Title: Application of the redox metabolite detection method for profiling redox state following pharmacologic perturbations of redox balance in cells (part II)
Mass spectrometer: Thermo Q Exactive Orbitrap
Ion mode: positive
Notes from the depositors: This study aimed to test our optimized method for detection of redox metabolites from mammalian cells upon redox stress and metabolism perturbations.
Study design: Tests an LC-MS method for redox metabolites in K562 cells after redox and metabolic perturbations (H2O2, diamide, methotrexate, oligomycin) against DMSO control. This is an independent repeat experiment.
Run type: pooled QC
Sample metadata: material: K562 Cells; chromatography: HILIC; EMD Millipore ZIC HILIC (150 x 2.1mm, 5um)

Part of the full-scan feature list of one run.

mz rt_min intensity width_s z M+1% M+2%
134.106 5.80 5.8e5 17 - - -
132.096 5.80 5.3e5 15 - - -
133.099 5.80 4.6e5 17 - - -
356.279 5.80 3.2e5 233 - - -
132.142 5.80 2.6e5 13 - - -
132.061 5.80 2.6e5 15 - - -
425.300 5.80 2.4e5 19 - - -
416.260 5.80 2.3e5 13 - - -
132.092 5.80 1.8e5 9 - - -
342.170 5.80 1.7e5 19 - - -
652.031 5.80 1.5e5 49 - - -
418.249 5.80 1.4e5 9 - - -
554.335 5.80 1.3e5 9 - - -
444.332 5.80 1.2e5 9 - - -
200.184 5.80 1.1e5 84 - - -
517.422 5.80 1.1e5 9 - - -
253.129 5.80 1.0e5 13 - - -
707.540 5.80 1.0e5 21 - - -
192.081 5.80 8.9e4 13 - - -
477.152 5.80 8.2e4 11 - - -
250.188 5.80 7.7e4 9 - - -
313.143 5.83 4.0e5 231 - - -
86.099 5.83 3.8e5 11 - - -
118.079 5.83 3.5e5 15 - - -
118.094 5.83 3.1e5 15 - - -
86.094 5.83 2.9e5 9 - - -
321.202 5.83 2.4e5 11 - - -
98.984 5.83 2.1e5 73 - - -
432.238 5.83 2.0e5 15 - - -
858.895 5.83 2.0e5 28 - - -
118.071 5.83 1.9e5 11 - - -
594.019 5.83 1.3e5 17 - - -
697.115 5.83 8.9e4 9 - - -
326.193 5.83 8.0e4 11 - - -
131.895 5.83 7.5e4 13 - - -
86.091 5.83 6.3e4 9 - - -
119.083 5.87 8.0e5 15 - - -
176.066 5.87 3.0e5 19 - - -
288.191 5.87 3.0e5 24 - - -
132.110 5.87 2.2e5 9 - - -
252.102 5.87 2.0e5 19 - - -
441.946 5.87 1.6e5 26 - - -
203.082 5.87 1.4e5 26 - - -
631.051 5.87 1.3e5 11 - - -
257.074 5.87 1.3e5 11 - - -
813.683 5.87 1.2e5 19 - - -
208.170 5.87 1.2e5 43 - - -
101.060 5.87 8.0e4 35 - - -
118.092 5.90 6.7e5 11 - - -
118.052 5.90 3.8e5 15 - - -
330.008 5.90 3.1e5 265 - - -
118.098 5.90 2.0e5 13 - - -
263.076 5.90 1.4e5 19 - - -
182.165 5.90 1.0e5 17 - - -
265.180 5.90 8.1e4 11 - - -
84.509 5.90 7.1e4 11 - - -
128.107 5.90 6.9e4 11 - - -
118.073 5.94 2.1e5 11 - - -
140.068 5.94 1.2e5 24 - - -
304.248 5.94 1.0e5 17 - - -
442.037 5.94 9.9e4 9 - - -
202.071 5.94 9.7e4 17 - - -
782.565 5.94 9.0e4 15 - - -
141.139 5.94 8.3e4 11 - - -
91.054 5.94 7.7e4 19 - - -
474.379 5.94 7.3e4 13 - - -
104.053 5.98 9.6e5 6 - - -
372.066 5.98 3.0e5 94 - - -
428.275 5.98 2.3e5 60 - - -
464.373 5.98 1.5e5 37 - - -
136.022 5.98 1.5e5 136 - - -
399.250 5.98 1.1e5 104 - - -
537.166 5.98 1.1e5 76 - - -
146.081 5.98 1.0e5 9 - - -
620.436 5.98 9.9e4 22 - - -
664.462 5.98 9.7e4 9 - - -
300.201 5.98 9.3e4 13 - - -
167.107 5.98 8.8e4 15 - - -
758.220 5.98 8.2e4 17 - - -
438.378 5.98 6.7e4 9 - - -
286.212 5.98 4.9e4 9 - - -
339.264 6.01 9.7e5 90 - - -
174.124 6.01 7.0e5 15 - - -
374.063 6.01 3.4e5 94 - - -
176.139 6.01 2.5e5 22 - - -
150.052 6.01 2.2e5 9 - - -
258.108 6.01 1.9e5 19 - - -
237.196 6.01 1.9e5 35 - - -
560.470 6.01 1.6e5 15 - - -
159.149 6.01 1.3e5 74 - - -
358.200 6.01 1.3e5 28 - - -
123.040 6.01 1.3e5 32 - - -
312.111 6.01 1.2e5 34 - - -
298.096 6.01 1.1e5 72 - - -
150.027 6.01 1.1e5 24 - - -
630.954 6.01 1.0e5 39 - - -
324.217 6.01 8.9e4 15 - - -
358.295 6.01 8.1e4 9 - - -
192.138 6.01 8.0e4 13 - - -
419.964 6.01 7.0e4 9 - - -
158.081 6.05 5.8e5 41 - - -
90.066 6.05 3.6e5 13 - - -
132.081 6.05 2.5e5 22 - - -
150.064 6.05 2.4e5 9 - - -
194.022 6.05 2.2e5 20 - - -
176.092 6.05 1.5e5 50 - - -
126.066 6.05 1.5e5 19 - - -
150.009 6.05 8.4e4 17 - - -
159.092 6.08 6.4e5 22 - - -
144.081 6.08 4.2e5 22 - - -
337.162 6.08 3.8e5 13 - - -
205.087 6.08 3.2e5 52 - - -
178.130 6.08 2.7e5 11 - - -
287.118 6.08 2.0e5 11 - - -
171.028 6.08 1.5e5 17 - - -
156.051 6.08 1.4e5 13 - - -
645.032 6.08 1.3e5 22 - - -
151.055 6.08 1.3e5 20 - - -
373.144 6.08 1.1e5 11 - - -
105.037 6.08 1.0e5 13 - - -
109.063 6.08 9.4e4 17 - - -
399.347 6.08 9.2e4 28 - - -
117.057 6.08 8.8e4 13 - - -
357.283 6.08 6.1e4 9 - - -
74.060 6.08 6.0e4 20 - - -
214.127 6.08 5.5e4 24 - - -
409.187 6.12 1.0e6 17 1 31 -
146.060 6.12 8.1e5 22 1 10 -
138.049 6.12 8.0e5 20 - - -
118.065 6.12 3.7e5 20 - - -
249.061 6.12 3.3e5 22 - - -
151.058 6.12 2.9e5 20 - - -
170.060 6.12 1.8e5 20 - - -
206.095 6.12 1.6e5 24 - - -
198.104 6.12 1.3e5 17 - - -
166.107 6.12 1.3e5 22 - - -
215.131 6.12 1.3e5 22 - - -
158.068 6.12 1.3e5 17 - - -
143.073 6.12 1.0e5 15 - - -
189.067 6.12 8.5e4 17 - - -
150.107 6.12 8.3e4 11 - - -
252.123 6.12 7.7e4 26 - - -
89.060 6.12 7.5e4 63 - - -
85.028 6.12 6.2e4 9 - - -
105.001 6.12 5.5e4 9 - - -
354.126 6.12 5.1e4 9 - - -
168.077 6.16 5.0e5 26 - - -
160.108 6.16 4.8e5 15 - - -
299.118 6.16 1.8e5 15 - - -
87.026 6.16 1.8e5 17 - - -
188.064 6.16 1.7e5 17 - - -
420.224 6.16 1.4e5 11 - - -
431.168 6.16 1.1e5 15 - - -
677.242 6.16 1.0e5 17 - - -
105.056 6.16 1.0e5 13 - - -
416.184 6.16 9.1e4 11 - - -
175.119 6.16 7.8e4 67 - - -
744.589 6.16 6.9e4 9 - - -
234.185 6.16 6.2e4 15 - - -
112.087 6.16 5.8e4 11 - - -
243.053 6.19 4.6e5 17 - - -
156.077 6.19 2.3e5 30 - - -
193.095 6.19 1.8e5 41 - - -
238.116 6.19 1.4e5 20 - - -
120.056 6.19 1.3e5 72 - - -
130.065 6.19 1.2e5 22 - - -
509.218 6.19 1.1e5 13 - - -
106.049 6.19 1.1e5 15 - - -
203.183 6.19 1.0e5 26 - - -
244.129 6.19 8.8e4 17 - - -
208.118 6.19 7.9e4 22 - - -
117.139 6.19 7.8e4 15 - - -
145.170 6.19 6.6e4 20 - - -
174.128 6.19 5.1e4 9 - - -
138.055 6.23 6.2e5 17 - - -
178.086 6.23 3.5e5 13 - - -
340.267 6.23 1.8e5 28 - - -
270.217 6.23 1.4e5 22 - - -
383.399 6.23 1.3e5 28 - - -
436.342 6.23 1.1e5 28 - - -
376.060 6.23 9.7e4 26 - - -
185.064 6.23 9.5e4 13 - - -
203.139 6.23 8.9e4 22 - - -
690.216 6.23 8.9e4 9 - - -
300.202 6.23 8.4e4 11 - - -
284.099 6.23 8.4e4 9 - - -
364.136 6.23 7.6e4 11 - - -
289.248 6.23 7.0e4 20 - - -
154.086 6.23 6.6e4 15 - - -
759.220 6.23 6.5e4 9 - - -
432.388 6.23 6.2e4 11 - - -
140.107 6.23 5.4e4 9 - - -
601.335 6.27 2.7e5 17 1 34 -
710.200 6.27 2.0e5 19 - - -
150.077 6.27 1.5e5 20 - - -
162.998 6.27 1.3e5 24 - - -
569.986 6.27 9.5e4 15 - - -
177.113 6.27 9.5e4 11 - - -
124.024 6.27 9.4e4 17 - - -
159.065 6.27 8.9e4 26 - - -
213.160 6.27 8.4e4 15 - - -
174.998 6.27 6.9e4 13 - - -
209.154 6.27 6.4e4 9 - - -
155.107 6.27 6.2e4 11 - - -
358.295 6.27 4.9e4 11 - - -
264.155 6.30 3.2e5 11 - - -
182.190 6.30 1.6e5 28 - - -
199.064 6.30 1.5e5 11 - - -
169.134 6.30 5.5e4 15 - - -
438.379 6.30 5.4e4 9 - - -
131.053 6.34 5.1e5 11 - - -
184.061 6.34 2.5e5 13 - - -
174.014 6.34 2.3e5 17 - - -
202.071 6.34 2.2e5 13 - - -
257.053 6.34 2.1e5 13 - - -
198.087 6.34 1.8e5 15 - - -
227.103 6.34 1.6e5 13 - - -
165.051 6.34 1.5e5 26 - - -
201.087 6.34 1.3e5 17 - - -
140.002 6.34 1.2e5 26 - - -
303.056 6.34 1.1e5 11 - - -
181.029 6.34 7.1e4 11 - - -
709.197 6.37 5.1e5 19 - - -
423.187 6.37 4.6e5 9 - - -
413.141 6.37 4.3e5 13 - - -
170.118 6.37 3.2e5 15 - - -
181.053 6.37 1.7e5 9 - - -
186.087 6.37 1.4e5 13 - - -
610.183 6.37 1.2e5 76 - - -
178.123 6.37 1.1e5 82 - - -
460.269 6.37 7.6e4 52 - - -
152.128 6.37 7.0e4 11 - - -
675.085 6.41 8.4e5 9 1 37 -
262.128 6.41 6.0e5 9 - - -
371.192 6.41 5.7e5 11 - - -
397.013 6.41 5.3e5 9 - - -
171.076 6.41 4.9e5 11 - - -
102.055 6.41 4.6e5 32 - - -
253.129 6.41 3.9e5 11 - - -
120.066 6.41 3.5e5 11 - - -
244.092 6.41 3.3e5 13 - - -
204.044 6.41 3.3e5 28 - - -
375.031 6.41 2.9e5 9 - - -
346.111 6.41 2.9e5 9 - - -
203.103 6.41 2.9e5 22 - - -
196.097 6.41 2.8e5 9 - - -
174.076 6.41 2.6e5 11 - - -
230.113 6.41 2.3e5 13 - - -
261.121 6.41 2.3e5 13 - - -
112.051 6.41 2.3e5 15 - - -
327.166 6.41 1.5e5 9 - - -
201.123 6.41 1.3e5 13 - - -
86.060 6.41 1.3e5 13 - - -
341.182 6.41 1.3e5 11 - - -
90.055 6.41 1.0e5 9 - - -
440.267 6.41 9.8e4 74 - - -
236.073 6.41 8.4e4 11 - - -
91.054 6.41 7.6e4 24 - - -
256.263 6.41 7.0e4 22 - - -
128.071 6.41 6.1e4 24 - - -
242.158 6.41 5.2e4 28 - - -
190.107 6.45 8.9e5 48 1 8 -
600.075 6.45 7.1e5 11 1 21 -
404.961 6.45 7.1e5 9 - - -
776.966 6.45 5.2e5 11 1 36 -
172.060 6.45 4.4e5 13 - - -
159.076 6.45 3.9e5 15 - - -
168.011 6.45 3.6e5 11 - - -
389.058 6.45 2.5e5 9 - - -
268.090 6.45 2.2e5 9 - - -
143.082 6.45 2.1e5 11 - - -
806.941 6.45 1.8e5 15 - - -
161.092 6.45 1.7e5 9 - - -
144.066 6.45 1.6e5 13 - - -
237.087 6.45 1.5e5 11 - - -
285.083 6.45 1.5e5 9 - - -
175.108 6.45 1.2e5 9 - - -
251.070 6.45 1.1e5 11 - - -
284.160 6.45 1.1e5 33 - - -
445.978 6.45 1.0e5 17 - - -
129.066 6.45 8.8e4 9 - - -
758.221 6.45 8.2e4 30 - - -
149.060 6.45 8.0e4 48 - - -
244.118 6.45 6.8e4 30 - - -
146.081 6.45 6.7e4 19 - - -
532.440 6.45 6.6e4 24 - - -
289.049 6.45 5.9e4 11 - - -
126.091 6.45 5.6e4 15 - - -
246.095 6.45 5.6e4 11 - - -
119.016 6.48 4.3e5 11 - - -
410.969 6.48 3.0e5 17 - - -
176.038 6.48 1.9e5 9 - - -
222.097 6.48 1.8e5 52 - - -
540.012 6.48 1.4e5 11 - - -
391.026 6.48 1.4e5 11 - - -
412.063 6.48 1.2e5 9 - - -
385.256 6.48 9.9e4 28 - - -
153.091 6.48 7.7e4 22 - - -
106.050 6.52 3.3e5 11 - - -
224.113 6.52 1.4e5 20 - - -
267.155 6.52 8.1e4 24 - - -
347.036 6.52 5.6e4 11 - - -
685.202 6.52 5.1e4 20 - - -
227.064 6.55 6.0e5 15 1 9 -
250.139 6.55 2.3e5 13 - - -
192.024 6.55 2.0e5 11 - - -
121.040 6.55 1.5e5 15 - - -
258.108 6.55 1.1e5 11 - - -
170.081 6.55 1.0e5 15 - - -
188.092 6.55 9.0e4 22 - - -
167.107 6.55 6.1e4 20 - - -
250.188 6.55 5.9e4 24 - - -
265.180 6.55 5.4e4 17 - - -
285.200 6.59 1.1e5 41 - - -
560.470 6.59 9.6e4 41 - - -
232.118 6.59 8.0e4 17 - - -
364.136 6.59 6.0e4 22 - - -
268.175 6.59 5.1e4 9 - - -
188.055 6.63 4.5e5 13 - - -
172.133 6.63 9.4e4 24 - - -
436.342 6.63 7.6e4 22 - - -
327.166 6.63 6.6e4 17 - - -
168.069 6.63 6.6e4 39 - - -
145.170 6.63 5.4e4 13 - - -
140.107 6.63 5.0e4 20 - - -
186.160 6.63 4.8e4 15 - - -
203.139 6.66 7.5e5 15 1 10 -
205.104 6.66 5.2e5 15 - - -
152.057 6.66 5.0e5 17 - - -
243.060 6.66 3.2e5 15 - - -
90.091 6.66 2.9e5 17 - - -
145.072 6.66 2.3e5 17 - - -
383.399 6.66 1.6e5 26 - - -
162.112 6.66 1.3e5 15 - - -
245.077 6.66 1.3e5 17 - - -
133.072 6.66 1.2e5 17 - - -
74.024 6.66 9.3e4 11 - - -
214.099 6.66 6.4e4 11 - - -
195.996 6.66 5.0e4 11 - - -
273.253 6.66 4.9e4 9 - - -
191.103 6.70 1.0e6 15 1 7 -
339.264 6.70 9.1e5 43 - - -
267.058 6.70 6.7e5 20 - - -
160.018 6.70 3.4e5 15 - - -
213.084 6.70 1.5e5 13 - - -
228.083 6.70 1.2e5 15 - - -
172.170 6.70 8.6e4 76 - - -
160.097 6.70 8.3e4 20 - - -
217.154 6.70 8.2e4 11 - - -
111.055 6.70 7.9e4 22 - - -
173.092 6.70 5.9e4 9 - - -
117.139 6.70 5.6e4 20 - - -
289.248 6.70 5.0e4 22 - - -
165.066 6.74 2.5e5 15 - - -
198.124 6.74 1.3e5 69 - - -
102.128 6.74 1.2e5 33 - - -
214.119 6.74 7.8e4 15 - - -
324.217 6.74 6.4e4 22 - - -
147.092 6.74 6.1e4 33 - - -
183.102 6.74 5.2e4 15 - - -
432.387 6.74 5.0e4 15 - - -
261.144 6.77 7.7e5 30 1 10 -
295.128 6.77 1.7e5 15 - - -
194.102 6.77 1.7e5 24 - - -
190.071 6.77 1.3e5 13 - - -
217.068 6.77 1.2e5 22 - - -
339.345 6.77 1.2e5 78 - - -
129.102 6.77 6.4e4 13 - - -
440.206 6.77 6.0e4 11 - - -
268.062 6.77 5.8e4 17 - - -
225.196 6.77 5.8e4 24 - - -
125.036 6.77 5.3e4 11 - - -
248.076 6.81 4.4e5 22 - - -
280.150 6.81 1.5e5 15 - - -
358.233 6.81 1.1e5 41 - - -
447.347 6.81 7.5e4 35 - - -
214.126 6.81 6.4e4 28 - - -
74.060 6.81 6.1e4 22 - - -
169.134 6.81 5.5e4 24 - - -
280.105 6.81 5.4e4 17 - - -
451.007 6.81 5.3e4 11 - - -
327.078 6.81 5.2e4 13 - - -
204.087 6.84 3.2e5 50 - - -
118.081 6.84 1.8e5 11 - - -
440.943 6.84 1.6e5 41 - - -
216.049 6.84 1.3e5 15 - - -
194.067 6.84 1.2e5 11 - - -
270.217 6.84 8.8e4 41 - - -
532.385 6.84 8.5e4 39 - - -
357.177 6.84 8.3e4 13 - - -
150.027 6.84 7.9e4 48 - - -
168.066 6.84 6.6e4 26 - - -
155.107 6.84 6.4e4 37 - - -
630.048 6.84 6.3e4 9 - - -
169.122 6.84 5.5e4 26 - - -
526.431 6.84 5.2e4 17 - - -
125.096 6.84 4.9e4 28 - - -
187.108 6.88 9.0e5 22 1 9 -
204.030 6.88 5.1e5 13 - - -
216.030 6.88 4.8e5 17 - - -
